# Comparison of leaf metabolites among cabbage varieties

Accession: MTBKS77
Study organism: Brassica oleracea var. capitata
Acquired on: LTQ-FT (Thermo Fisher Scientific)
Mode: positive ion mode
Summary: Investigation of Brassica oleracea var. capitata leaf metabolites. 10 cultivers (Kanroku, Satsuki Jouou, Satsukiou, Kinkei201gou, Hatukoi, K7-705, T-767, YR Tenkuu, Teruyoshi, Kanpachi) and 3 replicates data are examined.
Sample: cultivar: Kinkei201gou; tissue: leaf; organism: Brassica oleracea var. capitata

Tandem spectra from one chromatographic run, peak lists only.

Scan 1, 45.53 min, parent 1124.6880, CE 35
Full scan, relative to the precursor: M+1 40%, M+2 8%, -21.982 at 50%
994.635 5
995.630 7
1037.646 2
1038.733 3
1065.632 67
1066.630 100
1095.654 2
1096.621 3
1105.640 15
1106.594 24

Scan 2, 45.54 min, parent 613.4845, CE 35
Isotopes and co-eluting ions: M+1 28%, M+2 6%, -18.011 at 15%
259.238 6
317.272 5
333.205 5
335.310 6
337.346 11
339.277 5
341.408 6
355.312 6
397.319 5
399.336 6
419.242 4
447.673 5
448.400 10
461.471 5
475.366 6
487.456 5
489.436 14
503.379 18
515.383 5
517.399 9
521.425 45
525.353 5
529.385 7
539.402 28
543.391 7
557.456 8
577.608 6
595.548 100

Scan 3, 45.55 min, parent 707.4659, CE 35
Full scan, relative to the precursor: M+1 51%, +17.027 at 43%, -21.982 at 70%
317.316 3
521.371 10
539.461 6
577.645 4
595.493 100
609.270 6
613.655 11
675.587 4
689.308 6

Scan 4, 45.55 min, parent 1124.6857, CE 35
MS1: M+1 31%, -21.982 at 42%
863.458 3
994.633 5
995.626 9
1037.569 3
1038.690 4
1062.746 2
1065.669 76
1066.655 100
1096.707 4
1105.650 18
1106.693 28

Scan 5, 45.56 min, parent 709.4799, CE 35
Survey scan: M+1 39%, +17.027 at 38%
579.441 5
596.062 3
596.928 5
597.584 100
611.363 5
691.254 7
691.999 2

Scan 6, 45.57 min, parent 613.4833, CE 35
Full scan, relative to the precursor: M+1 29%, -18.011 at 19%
241.124 7
255.172 6
307.329 5
333.257 6
335.278 12
337.326 8
339.282 6
355.295 8
365.325 6
381.404 8
383.420 6
401.383 5
409.346 5
448.350 12
461.383 7
469.403 6
479.387 6
487.371 6
489.501 8
503.457 29
515.358 7
521.482 51
529.513 11
539.499 41
543.483 8
577.497 8
585.427 6
595.533 100

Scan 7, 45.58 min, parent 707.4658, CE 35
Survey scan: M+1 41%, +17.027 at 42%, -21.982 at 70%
451.451 3
521.589 3
539.222 3
594.994 15
595.614 100
609.401 3
613.440 7

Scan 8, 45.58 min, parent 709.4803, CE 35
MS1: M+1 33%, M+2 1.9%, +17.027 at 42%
261.145 3
313.148 2
391.174 2
413.206 5
500.327 4
505.371 2
523.294 3
525.425 2
578.627 3
596.378 12
597.553 100
611.580 3
614.957 4
640.218 3
651.618 4
673.521 3
682.280 3
691.180 9

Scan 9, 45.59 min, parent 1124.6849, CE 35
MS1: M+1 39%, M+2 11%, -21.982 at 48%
863.521 2
994.549 6
995.538 7
1037.711 2
1038.679 3
1065.605 67
1066.605 100
1095.667 2
1096.736 4
1105.660 15
1106.641 25

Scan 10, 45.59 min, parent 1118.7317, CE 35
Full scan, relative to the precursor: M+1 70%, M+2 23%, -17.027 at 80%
491.481 20
538.605 36
588.240 9
629.364 21
654.165 37
668.378 32
828.818 54
848.556 31
873.466 6
906.339 16
948.449 16
961.665 73
962.520 24
974.656 15
1008.575 100
1022.675 25
1060.790 32
1075.643 24
1090.747 34
1091.846 95
1100.940 41
1101.742 42

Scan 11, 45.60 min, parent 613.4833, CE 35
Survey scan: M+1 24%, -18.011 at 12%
199.182 4
255.188 5
309.300 5
333.289 6
335.334 8
337.290 9
355.283 6
369.354 5
383.411 5
447.321 4
448.344 11
451.543 5
461.516 8
475.410 5
485.285 4
489.420 8
503.407 16
511.349 4
515.379 5
517.413 5
521.410 49
529.402 7
531.632 5
539.409 34
543.414 7
557.394 11
577.429 9
595.495 100

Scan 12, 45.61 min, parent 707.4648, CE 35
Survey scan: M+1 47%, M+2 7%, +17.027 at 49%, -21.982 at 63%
521.275 3
577.534 2
595.430 100
613.566 4

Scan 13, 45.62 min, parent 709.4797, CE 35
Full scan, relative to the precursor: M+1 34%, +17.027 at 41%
596.545 16
597.461 100
611.201 2
691.353 4

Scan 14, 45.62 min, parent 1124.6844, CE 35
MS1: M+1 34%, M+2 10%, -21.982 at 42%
863.494 3
898.602 2
994.544 8
995.618 6
1037.637 4
1038.636 3
1061.626 2
1065.632 100
1066.647 95
1095.614 3
1096.570 3
1105.638 23
1106.605 23

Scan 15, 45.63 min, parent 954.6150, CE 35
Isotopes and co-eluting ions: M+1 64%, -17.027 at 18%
307.700 7
361.271 6
489.466 4
499.378 6
512.336 6
534.883 11
562.300 6
575.502 9
595.252 9
611.233 6
613.545 100
628.522 13
630.097 6
643.792 4
655.870 12
673.071 5
687.626 7
698.576 7
727.001 9
785.112 6
791.331 11
792.127 5
837.631 13
876.162 6
910.461 9
935.370 9
936.291 52
937.727 5

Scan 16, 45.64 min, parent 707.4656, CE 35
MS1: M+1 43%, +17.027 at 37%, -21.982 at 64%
301.208 3
503.392 3
521.451 4
539.520 2
573.514 2
577.494 3
595.469 100
609.407 7
613.574 10
689.615 7

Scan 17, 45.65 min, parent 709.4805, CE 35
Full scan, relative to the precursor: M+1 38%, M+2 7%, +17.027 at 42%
597.406 100
611.375 2
691.371 3

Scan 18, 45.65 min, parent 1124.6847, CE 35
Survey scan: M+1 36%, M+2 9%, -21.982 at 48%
863.471 2
994.539 5
995.605 6
1038.617 3
1065.629 63
1066.625 100
1067.658 2
1096.558 3
1105.670 15
1106.620 24

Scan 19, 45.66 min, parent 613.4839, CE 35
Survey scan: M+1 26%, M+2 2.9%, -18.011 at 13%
269.248 5
315.361 5
333.359 5
335.352 6
337.399 7
341.332 5
353.271 5
369.325 9
399.424 4
423.412 4
448.295 14
451.422 5
475.437 8
489.466 10
491.488 4
503.503 19
515.511 6
517.439 5
521.434 48
529.448 6
531.456 4
539.424 24
543.513 7
555.495 4
557.539 10
559.465 5
577.581 9
595.556 100

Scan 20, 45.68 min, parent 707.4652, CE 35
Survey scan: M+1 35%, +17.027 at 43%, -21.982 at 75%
521.414 7
539.486 4
577.542 3
595.458 100
609.504 2
613.543 5
675.494 2
689.309 2

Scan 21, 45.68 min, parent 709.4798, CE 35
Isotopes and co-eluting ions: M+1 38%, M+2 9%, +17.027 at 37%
579.479 2
596.561 10
597.484 100
691.140 2

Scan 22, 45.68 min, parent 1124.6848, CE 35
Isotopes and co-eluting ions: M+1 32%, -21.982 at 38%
864.481 2
994.509 4
995.514 8
1038.610 4
1065.628 65
1066.618 100
1067.626 2
1096.715 3
1105.649 13
1106.637 27

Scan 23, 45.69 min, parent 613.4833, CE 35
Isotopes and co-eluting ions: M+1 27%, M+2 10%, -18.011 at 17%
333.228 5
335.352 11
337.385 14
355.304 9
371.374 5
379.358 5
383.444 7
437.473 5
447.685 9
448.417 13
451.175 7
461.366 5
471.517 6
475.456 6
487.343 6
489.502 14
501.480 5
503.432 23
515.469 6
517.427 12
521.548 52
525.346 6
529.397 13
539.478 41
543.511 9
557.407 9
577.411 14
595.520 100

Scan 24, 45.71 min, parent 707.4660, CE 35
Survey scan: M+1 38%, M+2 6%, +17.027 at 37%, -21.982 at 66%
539.392 2
559.697 2
577.684 2
595.503 100
613.522 4

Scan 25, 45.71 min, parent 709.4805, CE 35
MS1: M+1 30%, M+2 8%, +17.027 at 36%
453.208 2
485.401 5
540.713 2
579.334 2
595.714 5
596.725 25
597.611 100
611.320 4
615.185 3
691.554 6

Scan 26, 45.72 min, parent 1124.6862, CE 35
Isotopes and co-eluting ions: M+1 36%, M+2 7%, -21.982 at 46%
863.513 2
864.490 2
994.559 6
995.641 8
1037.649 3
1038.711 3
1065.638 88
1066.647 100
1067.678 2
1095.608 3
1096.657 4
1105.635 19
1106.628 26

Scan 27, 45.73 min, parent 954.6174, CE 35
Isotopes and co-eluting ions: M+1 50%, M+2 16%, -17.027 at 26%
299.021 2
303.688 5
309.285 3
333.225 2
335.083 5
380.015 3
451.405 3
595.602 7
613.451 100
617.960 6
630.428 12
675.521 10
693.511 5
697.346 4
698.584 3
732.414 4
739.759 2
743.318 4
774.555 7
790.282 7
792.539 7
793.934 3
842.206 6
892.291 3
918.343 5
936.050 19
936.698 6
937.772 3

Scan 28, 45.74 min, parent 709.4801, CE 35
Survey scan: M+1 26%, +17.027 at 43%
396.946 2
523.396 2
579.575 4
596.794 23
597.627 100
691.189 5

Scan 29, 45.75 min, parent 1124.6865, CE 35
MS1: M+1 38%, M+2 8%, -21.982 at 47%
994.610 6
995.614 7
1037.646 2
1038.622 4
1065.590 81
1066.621 100
1095.616 3
1096.650 4
1105.632 18
1106.597 25

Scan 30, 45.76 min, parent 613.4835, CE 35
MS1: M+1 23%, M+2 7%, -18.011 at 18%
213.138 4
227.144 4
309.301 5
333.289 5
335.345 9
337.301 10
373.296 4
383.325 6
419.393 6
448.245 10
449.458 5
451.381 5
475.528 5
489.467 10
491.324 5
503.408 20
511.522 6
515.406 7
517.478 4
521.487 50
529.583 8
531.423 5
539.487 22
543.464 7
557.522 14
559.525 5
577.437 8
595.509 100

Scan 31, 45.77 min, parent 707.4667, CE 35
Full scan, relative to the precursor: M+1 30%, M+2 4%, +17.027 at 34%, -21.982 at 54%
521.519 4
539.518 3
595.451 100
613.559 4
689.316 3

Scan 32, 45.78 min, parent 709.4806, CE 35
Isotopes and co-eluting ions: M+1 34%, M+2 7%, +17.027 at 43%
561.321 2
596.879 13
597.481 100
611.451 3
691.327 4

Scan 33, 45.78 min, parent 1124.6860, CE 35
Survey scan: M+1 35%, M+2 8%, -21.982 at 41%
864.619 2
994.531 5
995.651 7
1038.616 4
1065.651 63
1066.610 100
1067.434 2
1095.674 2
1096.739 3
1105.564 13
1106.615 25

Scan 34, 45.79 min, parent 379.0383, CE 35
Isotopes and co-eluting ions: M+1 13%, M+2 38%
309.998 31
311.015 100

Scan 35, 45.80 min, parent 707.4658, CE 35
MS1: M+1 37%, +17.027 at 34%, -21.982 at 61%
521.563 2
539.431 3
577.557 3
595.476 100
609.542 2
613.563 7
689.426 3

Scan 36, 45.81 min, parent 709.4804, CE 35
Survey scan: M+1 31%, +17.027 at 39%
579.390 2
597.435 100
691.393 3

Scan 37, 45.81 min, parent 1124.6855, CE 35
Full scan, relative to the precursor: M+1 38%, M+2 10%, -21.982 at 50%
863.470 2
864.454 2
994.606 6
995.630 7
1037.761 4
1038.702 4
1065.672 82
1066.647 100
1095.594 3
1096.629 4
1105.655 19
1106.616 29

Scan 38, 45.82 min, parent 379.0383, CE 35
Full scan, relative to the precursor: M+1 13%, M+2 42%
310.029 32
311.023 100

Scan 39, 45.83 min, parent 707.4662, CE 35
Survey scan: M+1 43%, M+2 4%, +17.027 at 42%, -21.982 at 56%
521.552 4
559.444 3
577.473 2
595.542 100
609.241 3
613.682 3
675.388 2
689.544 3

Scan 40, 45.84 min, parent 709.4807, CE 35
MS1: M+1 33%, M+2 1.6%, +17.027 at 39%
579.571 4
596.536 11
597.495 100
611.604 3
691.255 2

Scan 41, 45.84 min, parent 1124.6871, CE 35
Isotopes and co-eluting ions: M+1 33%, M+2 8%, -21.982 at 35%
864.531 2
994.619 4
995.648 7
1038.599 4
1062.688 2
1065.675 37
1066.646 100
1096.660 5
1105.736 9
1106.662 24

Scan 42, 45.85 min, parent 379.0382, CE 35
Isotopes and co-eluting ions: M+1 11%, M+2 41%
309.966 31
311.021 100

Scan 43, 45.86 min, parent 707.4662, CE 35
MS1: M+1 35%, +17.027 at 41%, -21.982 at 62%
503.320 5
521.529 4
539.519 2
559.646 6
595.434 100
609.381 4
613.544 6
671.327 2
675.319 3

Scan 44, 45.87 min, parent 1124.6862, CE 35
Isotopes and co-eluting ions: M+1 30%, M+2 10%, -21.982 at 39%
864.463 2
994.534 8
995.586 7
1037.633 3
1038.720 3
1065.617 89
1066.610 100
1095.641 3
1096.668 3
1105.634 21
1106.619 24

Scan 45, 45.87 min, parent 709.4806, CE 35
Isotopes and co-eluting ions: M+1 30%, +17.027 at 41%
523.455 2
597.436 100
611.462 3
691.235 3

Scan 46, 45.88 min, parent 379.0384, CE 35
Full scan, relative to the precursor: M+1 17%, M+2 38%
310.046 41
311.026 100

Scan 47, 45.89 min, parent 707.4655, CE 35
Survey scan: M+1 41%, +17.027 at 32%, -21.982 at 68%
577.524 2
595.464 100
613.502 5
689.423 4

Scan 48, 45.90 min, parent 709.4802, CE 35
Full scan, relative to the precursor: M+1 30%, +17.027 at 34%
443.178 3
459.524 3
477.298 2
505.840 2
523.630 3
579.340 5
595.738 7
596.857 18
597.548 100
611.660 7
691.490 4

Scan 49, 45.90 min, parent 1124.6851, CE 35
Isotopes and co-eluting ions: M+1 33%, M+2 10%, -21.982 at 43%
863.513 3
864.525 2
994.578 7
995.569 7
1037.602 4
1038.609 4
1065.696 92
1066.646 100
1095.681 3
1096.723 4
1105.608 20
1106.635 27

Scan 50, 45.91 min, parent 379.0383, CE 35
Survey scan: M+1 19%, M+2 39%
309.992 31
310.982 100

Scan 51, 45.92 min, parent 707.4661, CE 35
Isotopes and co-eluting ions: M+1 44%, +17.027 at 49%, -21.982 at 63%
521.471 3
577.372 2
595.442 100
613.525 7
689.580 3
